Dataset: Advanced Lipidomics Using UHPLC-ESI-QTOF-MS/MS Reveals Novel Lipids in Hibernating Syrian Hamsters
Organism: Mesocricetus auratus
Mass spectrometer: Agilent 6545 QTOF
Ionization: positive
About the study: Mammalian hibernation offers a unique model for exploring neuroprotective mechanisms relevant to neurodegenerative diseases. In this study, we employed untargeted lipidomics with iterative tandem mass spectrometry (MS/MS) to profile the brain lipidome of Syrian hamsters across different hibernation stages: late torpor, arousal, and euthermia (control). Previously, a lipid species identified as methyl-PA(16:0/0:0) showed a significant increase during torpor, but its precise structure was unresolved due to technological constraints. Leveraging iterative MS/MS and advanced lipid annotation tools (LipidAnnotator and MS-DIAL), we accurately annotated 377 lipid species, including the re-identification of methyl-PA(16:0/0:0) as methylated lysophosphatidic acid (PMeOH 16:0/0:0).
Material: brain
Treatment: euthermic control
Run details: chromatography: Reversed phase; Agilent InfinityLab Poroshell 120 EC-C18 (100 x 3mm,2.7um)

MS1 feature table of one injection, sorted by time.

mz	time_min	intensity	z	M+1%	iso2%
1436.713	7.38	5.4e2	-	-	-
536.503	7.40	5.1e3	1	34	-
905.292	7.40	3.0e3	-	-	-
415.274	7.40	2.9e3	1	27	-
864.266	7.40	2.9e3	-	-	-
700.571	7.40	2.7e3	1	51	-
867.265	7.40	1.2e3	1	60	-
942.481	7.40	1.1e3	1	72	-
1000.474	7.40	1.0e3	1	75	-
896.478	7.40	1.0e3	1	47	-
820.585	7.40	1.0e3	1	50	-
965.485	7.40	9.0e2	1	56	-
666.603	7.40	7.9e2	1	60	-
465.388	7.40	6.4e2	-	-	-
945.482	7.40	6.2e2	-	-	-
471.324	7.40	5.9e2	-	-	-
771.572	7.40	5.7e2	-	-	-
984.492	7.42	4.6e3	1	73	-
806.494	7.42	3.6e3	-	-	-
906.294	7.42	2.8e3	1	83	44
518.493	7.42	2.7e3	1	43	-
682.557	7.42	1.6e3	1	48	-
940.653	7.42	1.5e3	1	55	-
411.320	7.42	7.8e2	-	-	-
445.305	7.42	7.4e2	-	-	-
559.430	7.42	6.8e2	-	-	-
425.336	7.42	6.5e2	-	-	-
1643.107	7.42	5.4e2	-	-	-
722.554	7.43	4.4e3	1	50	-
1069.469	7.43	8.7e2	-	-	-
1612.126	7.43	7.2e2	1	131	-
665.445	7.43	7.0e2	-	-	-
469.491	7.43	5.9e2	-	-	-
1294.772	7.43	5.6e2	-	-	-
558.485	7.45	2.9e3	1	36	-
844.524	7.45	2.0e3	1	56	26
910.477	7.45	9.0e2	-	-	-
540.304	7.45	8.3e2	-	-	-
868.542	7.45	8.1e2	-	-	-
886.514	7.45	7.0e2	1	83	-
616.466	7.45	6.0e2	-	-	-
918.463	7.45	5.9e2	-	-	-
975.513	7.45	5.4e2	-	-	-
574.464	7.45	5.3e2	-	-	-
865.521	7.47	1.4e3	-	-	-
936.549	7.47	1.3e3	1	53	-
913.528	7.47	1.2e3	-	-	-
792.571	7.47	6.3e2	-	-	-
559.378	7.47	6.0e2	-	-	-
1017.498	7.47	5.9e2	-	-	-
603.534	7.48	3.2e3	1	52	-
807.496	7.48	1.8e3	-	-	-
585.482	7.48	1.7e3	1	41	-
772.527	7.48	1.2e3	1	56	-
797.529	7.50	9.1e2	1	59	-
669.576	7.50	5.7e2	-	-	-
319.283	7.52	5.7e2	-	-	-
214.253	7.53	1.1e3	-	-	-
881.601	7.53	6.9e2	-	-	-
382.281	7.53	6.3e2	-	-	-
477.310	7.53	5.8e2	-	-	-
627.534	7.55	3.7e3	-	-	-
1194.816	7.55	2.3e3	1	68	37
850.606	7.55	1.5e3	1	45	-
821.529	7.55	1.3e3	1	59	-
843.512	7.55	7.5e2	-	-	-
171.156	7.55	7.4e2	-	-	-
787.643	7.55	6.4e2	-	-	-
629.540	7.55	5.5e2	-	-	-
857.600	7.57	2.3e3	-	-	-
799.548	7.57	1.3e3	1	52	-
816.574	7.57	1.2e3	1	51	-
542.514	7.57	9.5e2	-	-	-
746.512	7.57	9.5e2	1	51	-
796.525	7.57	6.6e2	-	-	-
427.388	7.58	6.5e2	-	-	-
479.405	7.58	5.7e2	-	-	-
443.343	7.60	8.3e2	-	-	-
779.567	7.60	7.0e2	-	-	-
558.431	7.60	6.5e2	-	-	-
204.123	7.60	6.5e2	-	-	-
515.347	7.62	8.5e2	-	-	-
736.573	7.63	1.2e3	-	-	-
855.492	7.63	9.7e2	-	-	-
445.381	7.63	8.6e2	-	-	-
839.513	7.63	7.6e2	-	-	-
228.195	7.63	6.2e2	-	-	-
862.537	7.65	3.9e3	1	52	16
898.606	7.65	2.8e3	1	61	19
468.488	7.65	1.7e3	-	-	-
893.463	7.65	1.4e3	1	51	-
884.518	7.65	1.2e3	1	71	-
770.510	7.65	1.2e3	-	-	-
401.348	7.65	9.8e2	-	-	-
846.597	7.65	9.2e2	1	54	-
1600.055	7.65	8.8e2	1	111	59
1593.983	7.65	8.4e2	1	95	-
824.460	7.65	7.8e2	-	-	-
471.323	7.65	6.1e2	-	-	-
930.481	7.65	5.5e2	-	-	-
946.478	7.65	5.4e2	-	-	-
338.255	7.65	5.3e2	-	-	-
1528.035	7.67	2.5e3	1	95	45
996.433	7.67	2.1e3	1	54	20
850.475	7.67	2.0e3	1	52	-
802.476	7.67	1.7e3	1	48	-
916.484	7.67	1.5e3	1	46	-
870.540	7.67	9.7e2	-	-	-
1550.016	7.67	9.3e2	1	93	-
866.444	7.67	7.9e2	-	-	-
175.119	7.67	7.3e2	-	-	-
1078.437	7.67	6.6e2	-	-	-
485.440	7.67	6.1e2	-	-	-
1496.065	7.67	5.9e2	1	127	-
1644.019	7.67	5.6e2	1	109	-
972.492	7.67	5.4e2	-	-	-
868.617	7.68	1.5e3	1	70	-
848.478	7.68	1.4e3	1	49	-
906.477	7.68	1.0e3	1	60	-
988.493	7.68	8.2e2	1	49	-
1573.003	7.68	6.8e2	-	-	-
165.965	7.68	5.5e2	-	-	-
854.489	7.70	1.7e3	-	-	-
776.577	7.70	7.7e2	-	-	-
741.598	7.70	6.9e2	-	-	-
1552.043	7.70	6.0e2	-	-	-
129.109	7.70	5.7e2	-	-	-
344.298	7.70	5.5e2	-	-	-
833.511	7.72	1.7e3	-	-	-
272.259	7.72	6.7e2	-	-	-
1546.081	7.73	9.5e2	1	85	-
858.600	7.75	3.8e3	1	46	21
772.629	7.75	3.3e3	1	45	-
811.528	7.75	3.0e3	-	-	-
754.618	7.75	2.2e3	1	65	-
916.652	7.75	1.4e3	1	46	-
896.550	7.75	1.3e3	1	48	-
202.217	7.75	7.3e2	-	-	-
785.643	7.77	3.0e3	1	31	-
726.588	7.77	2.5e3	1	65	-
794.612	7.77	1.8e3	1	54	-
950.508	7.77	1.1e3	1	54	-
844.542	7.77	7.8e2	1	73	-
325.227	7.77	6.7e2	-	-	-
659.513	7.77	6.3e2	-	-	-
355.368	7.77	6.0e2	-	-	-
712.488	7.77	5.9e2	-	-	-
886.554	7.78	4.2e3	1	56	21
820.525	7.78	3.6e3	1	45	-
690.507	7.78	3.6e3	1	44	12
912.548	7.78	2.3e3	1	43	-
889.529	7.78	2.1e3	1	55	23
721.549	7.78	1.6e3	1	53	-
1564.130	7.78	1.3e3	1	115	56
805.053	7.78	1.2e3	-	-	-
936.492	7.78	9.7e2	-	-	-
922.628	7.78	7.3e2	-	-	-
911.551	7.78	7.0e2	-	-	-
600.324	7.78	6.6e2	-	-	-
796.525	7.78	6.5e2	-	-	-
853.522	7.78	6.0e2	2	98	-
924.505	7.78	5.9e2	-	-	-
771.513	7.78	5.6e2	-	-	-
540.303	7.80	1.5e3	-	-	-
992.498	7.80	1.3e3	1	58	-
178.132	7.80	7.2e2	-	-	-
968.555	7.80	6.4e2	-	-	-
748.528	7.82	2.6e3	1	61	19
780.634	7.82	2.1e3	1	56	-
820.626	7.82	1.7e3	1	46	-
856.506	7.82	1.4e3	1	47	-
620.572	7.82	1.2e3	1	48	-
846.540	7.82	1.2e3	1	58	-
942.494	7.82	7.4e2	-	-	-
798.644	7.83	2.9e3	1	47	-
922.565	7.83	1.0e3	1	64	-
960.488	7.83	5.8e2	-	-	-
728.586	7.85	9.3e2	-	-	-
338.254	7.85	7.0e2	-	-	-
569.381	7.85	5.7e2	-	-	-
919.480	7.85	5.4e2	1	70	-
705.590	7.87	5.0e3	1	49	10
916.505	7.87	1.4e3	1	64	-
826.606	7.87	1.1e3	1	57	-
876.491	7.87	1.1e3	1	45	90
573.462	7.87	8.1e2	-	-	-
629.549	7.87	7.3e2	-	-	-
300.289	7.87	5.5e2	-	-	-
523.600	7.88	2.6e3	1	25	-
658.510	7.88	1.3e3	-	-	-
1022.449	7.88	1.3e3	1	58	-
241.039	7.88	5.5e2	-	-	-
138.091	7.88	5.5e2	-	-	-
485.440	7.88	5.3e2	-	-	-
208.133	7.90	7.5e2	-	-	-
548.403	7.92	5.9e2	-	-	-
157.140	7.93	6.7e2	-	-	-
445.369	7.95	3.7e3	1	32	-
605.454	7.95	1.7e3	1	54	-
582.556	7.95	8.8e2	-	-	-
242.284	7.95	8.1e2	-	-	-
336.311	7.95	6.6e2	-	-	-
547.399	7.97	1.4e3	-	-	-
654.602	7.97	1.2e3	1	43	-
456.285	7.97	9.2e2	-	-	-
636.577	7.97	7.0e2	-	-	-
301.222	7.97	5.7e2	-	-	-
912.568	7.98	1.0e3	1	67	-
749.615	7.98	7.2e2	-	-	-
824.479	7.98	6.5e2	-	-	-
862.554	8.00	2.0e3	1	41	-
738.504	8.00	2.0e3	1	40	-
774.574	8.00	9.0e2	1	49	-
577.520	8.00	8.6e2	1	57	-
571.430	8.00	8.0e2	-	-	-
936.641	8.00	7.0e2	-	-	-
778.477	8.00	6.5e2	-	-	-
869.465	8.00	5.5e2	1	76	-
334.223	8.00	5.5e2	-	-	-
938.562	8.00	5.3e2	-	-	-
972.433	8.02	1.5e3	1	60	-
826.474	8.02	1.3e3	1	56	-
760.487	8.02	9.7e2	1	47	-
734.613	8.02	8.7e2	1	51	-
234.185	8.02	7.6e2	-	-	-
1480.036	8.02	6.9e2	1	77	-
652.411	8.02	6.3e2	-	-	-
171.153	8.02	6.3e2	-	-	-
796.526	8.02	5.8e2	-	-	-
865.528	8.02	5.5e2	-	-	-
706.537	8.03	1.6e3	1	48	-
892.483	8.03	7.6e2	1	51	-
878.637	8.03	5.7e2	-	-	-
820.586	8.05	2.3e3	1	64	-
760.638	8.05	1.0e3	1	40	-
465.331	8.05	5.5e2	-	-	-
192.138	8.05	5.5e2	-	-	-
717.590	8.07	5.3e3	1	45	15
739.571	8.07	7.9e2	-	-	-
724.568	8.07	7.2e2	1	47	-
702.586	8.07	6.3e2	-	-	-
641.548	8.07	5.5e2	-	-	-
358.367	8.07	5.3e2	-	-	-
213.009	8.08	1.3e3	-	-	-
226.987	8.08	6.1e2	-	-	-
756.635	8.10	2.9e3	1	55	-
178.124	8.10	1.1e3	-	-	-
880.552	8.10	9.4e2	-	-	-
738.624	8.10	7.8e2	1	58	-
799.648	8.10	5.9e2	-	-	-
228.983	8.10	5.5e2	-	-	-
318.279	8.10	5.4e2	-	-	-
780.630	8.12	8.9e2	1	53	-
686.555	8.13	6.4e2	-	-	-
778.610	8.15	2.6e3	1	42	-
806.648	8.15	1.1e3	1	64	-
371.228	8.15	5.7e2	-	-	-
824.660	8.17	1.1e3	-	-	-
804.631	8.17	1.0e3	1	46	-
846.495	8.17	6.3e2	-	-	-
906.570	8.17	6.2e2	-	-	-
319.283	8.17	5.4e2	-	-	-
782.650	8.18	2.1e3	1	58	-
763.530	8.18	1.3e3	-	-	-
825.664	8.18	1.0e3	-	-	-
694.619	8.18	8.2e2	-	-	-
846.642	8.18	7.1e2	-	-	-
948.579	8.18	5.9e2	-	-	-
823.511	8.20	2.3e3	1	61	23
419.275	8.20	7.5e2	-	-	-
300.289	8.20	5.5e2	-	-	-
842.638	8.22	1.7e3	1	62	18
845.493	8.22	9.9e2	-	-	-
133.086	8.22	6.6e2	-	-	-
804.491	8.22	5.7e2	-	-	-
824.590	8.23	3.8e3	1	57	15
892.505	8.23	1.9e3	1	65	-
852.489	8.23	1.5e3	1	46	-
850.494	8.23	8.0e2	-	-	-
371.162	8.23	6.9e2	-	-	-
765.584	8.23	5.9e2	-	-	-
154.142	8.23	5.7e2	-	-	-
868.463	8.23	5.6e2	-	-	-
790.573	8.25	3.5e3	1	47	-
760.629	8.25	1.3e3	1	52	-
895.478	8.25	6.5e2	-	-	-
345.232	8.25	5.6e2	-	-	-
998.448	8.27	1.6e3	1	60	32
918.498	8.27	7.8e2	-	-	-
286.232	8.27	7.6e2	-	-	-
389.259	8.27	6.5e2	-	-	-
279.159	8.27	6.2e2	-	-	-
204.123	8.27	6.0e2	-	-	-
382.281	8.27	5.7e2	-	-	-
357.147	8.27	5.6e2	-	-	-
778.539	8.28	1.6e3	1	63	-
725.518	8.28	1.3e3	1	43	-
731.605	8.28	8.0e2	1	47	-
130.086	8.28	7.4e2	-	-	-
192.138	8.28	5.9e2	-	-	-
405.368	8.30	9.9e2	-	-	-
178.126	8.30	8.1e2	-	-	-
135.044	8.30	6.1e2	-	-	-
285.229	8.32	3.4e3	-	-	-
164.925	8.32	8.3e2	-	-	-
608.572	8.32	7.6e2	-	-	-
170.998	8.32	7.3e2	-	-	-
389.396	8.32	6.0e2	-	-	-
616.464	8.32	5.5e2	-	-	-
820.585	8.33	4.1e3	1	56	18
242.977	8.35	5.7e2	-	-	-
240.153	8.35	5.5e2	-	-	-
774.645	8.37	1.9e3	1	47	-
630.555	8.37	6.9e2	-	-	-
202.962	8.37	6.2e2	-	-	-
526.293	8.37	6.1e2	-	-	-
883.527	8.37	5.7e2	-	-	-
178.123	8.38	1.1e3	-	-	-
629.550	8.38	9.8e2	-	-	-
861.545	8.38	7.8e2	-	-	-
898.567	8.38	5.8e2	-	-	-
579.535	8.40	2.1e3	1	52	-
692.559	8.40	1.1e3	1	58	-
435.378	8.40	8.5e2	-	-	-
337.147	8.40	6.5e2	-	-	-
186.994	8.40	5.7e2	-	-	-
433.284	8.40	5.6e2	-	-	-
120.983	8.42	5.6e2	-	-	-
796.585	8.43	3.2e3	1	62	17
190.942	8.43	1.9e3	-	-	-
817.595	8.43	8.9e2	-	-	-
148.954	8.43	7.2e2	-	-	-
811.529	8.43	6.5e2	-	-	-
206.913	8.43	5.7e2	-	-	-
129.109	8.45	7.7e2	-	-	-
598.628	8.45	5.9e2	-	-	-
764.521	8.47	1.3e3	1	54	-
800.660	8.47	1.1e3	1	54	-
786.502	8.47	8.9e2	1	43	-
629.503	8.47	5.4e2	-	-	-
791.542	8.48	1.8e3	1	77	-
816.591	8.48	1.4e3	-	-	-
850.558	8.48	8.2e2	1	64	-
716.552	8.48	7.5e2	1	46	-
655.565	8.48	6.5e2	-	-	-
743.606	8.48	5.7e2	-	-	-
370.386	8.48	5.6e2	-	-	-
131.162	8.50	8.2e2	-	-	-
386.381	8.50	5.9e2	-	-	-
808.466	8.52	6.3e2	-	-	-
413.266	8.52	6.3e2	-	-	-
932.586	8.52	5.8e2	1	67	-
874.494	8.53	4.1e3	1	56	17
804.622	8.53	3.3e3	1	56	-
429.290	8.53	2.6e3	1	25	-
808.665	8.53	2.0e3	1	54	27
457.320	8.53	1.8e3	1	34	-
388.317	8.53	1.1e3	-	-	-
830.645	8.53	9.9e2	1	52	-
786.487	8.53	9.7e2	1	49	-
832.490	8.53	8.6e2	-	-	-
171.156	8.53	8.1e2	-	-	-
831.569	8.53	7.8e2	-	-	-
175.118	8.53	7.8e2	-	-	-
888.622	8.53	6.4e2	-	-	-
956.497	8.53	6.1e2	-	-	-
842.638	8.55	3.8e3	1	52	18
395.305	8.55	3.7e3	-	-	-
409.320	8.55	3.1e3	-	-	-
423.336	8.55	2.9e3	-	-	-
443.305	8.55	2.8e3	-	-	-
980.438	8.55	2.3e3	1	57	21
437.352	8.55	1.4e3	-	-	-
1496.045	8.55	1.0e3	1	94	61
877.468	8.55	9.9e2	1	48	-
415.274	8.55	8.8e2	-	-	-
477.369	8.55	8.2e2	-	-	-
752.660	8.55	8.0e2	-	-	-
972.491	8.55	6.6e2	-	-	-
170.118	8.55	6.6e2	-	-	-
792.589	8.57	3.9e3	1	51	16
834.481	8.57	1.8e3	1	53	-
900.490	8.57	1.2e3	1	55	-
850.450	8.57	7.8e2	-	-	-
1062.441	8.57	7.4e2	-	-	-
890.480	8.57	7.1e2	-	-	-
103.956	8.57	6.7e2	-	-	-
830.566	8.58	1.7e3	-	-	-
800.520	8.58	1.6e3	1	40	-
580.577	8.58	7.0e2	-	-	-
400.292	8.58	6.6e2	-	-	-
836.595	8.58	6.3e2	-	-	-
393.297	8.58	6.0e2	-	-	-
186.912	8.58	5.7e2	-	-	-
445.373	8.60	1.5e3	-	-	-
287.208	8.60	9.3e2	-	-	-
822.501	8.60	7.4e2	-	-	-
912.638	8.60	6.1e2	1	74	-
890.655	8.62	1.0e3	1	62	-
888.565	8.62	8.1e2	-	-	-
